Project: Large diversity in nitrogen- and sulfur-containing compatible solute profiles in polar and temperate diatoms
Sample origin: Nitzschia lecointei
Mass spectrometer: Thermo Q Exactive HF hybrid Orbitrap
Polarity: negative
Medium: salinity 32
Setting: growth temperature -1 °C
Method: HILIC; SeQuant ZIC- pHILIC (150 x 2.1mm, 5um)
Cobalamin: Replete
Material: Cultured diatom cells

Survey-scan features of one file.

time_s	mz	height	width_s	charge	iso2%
630	372.152	5.4e5	12	-	-
631	507.194	5.1e5	8	1	-
631	275.075	2.9e5	11	-	-
631	88.003	1.1e5	12	-	-
632	68.013	4.9e5	6	-	-
632	163.062	4.4e5	6	-	-
632	150.066	4.3e5	5	-	-
632	186.078	4.3e5	4	-	-
632	123.055	3.5e5	5	-	-
632	316.089	3.2e5	12	-	-
632	291.067	2.0e5	13	-	-
632	87.019	1.1e5	7	-	-
633	145.051	7.2e5	4	-	-
633	120.056	6.2e5	3	-	-
633	92.024	6.0e5	4	-	-
633	121.051	5.9e5	4	-	-
633	289.070	5.7e5	10	-	-
633	105.045	5.7e5	4	-	-
633	136.051	4.8e5	7	-	-
633	148.051	4.3e5	4	-	-
633	133.051	4.2e5	4	-	-
633	81.045	3.9e5	5	-	-
633	95.024	3.0e5	4	-	-
633	189.077	2.3e5	20	-	-
633	146.072	2.1e5	12	-	-
634	166.043	1.2e5	15	-	-
635	60.979	2.5e5	12	-	-
635	429.162	1.9e5	11	-	-
635	154.017	1.5e5	20	-	-
637	205.160	5.6e5	716	-	-
637	197.043	4.7e5	18	-	-
638	197.030	4.6e5	14	-	-
638	410.204	2.8e5	8	-	-
638	373.099	1.7e5	6	-	-
638	112.985	8.9e4	8	-	-
638	128.071	7.8e4	6	-	-
638	61.027	2.9e5	13	-	-
638	131.070	1.6e5	11	-	-
638	135.944	1.1e5	30	-	-
639	131.035	6.9e5	4	-	-
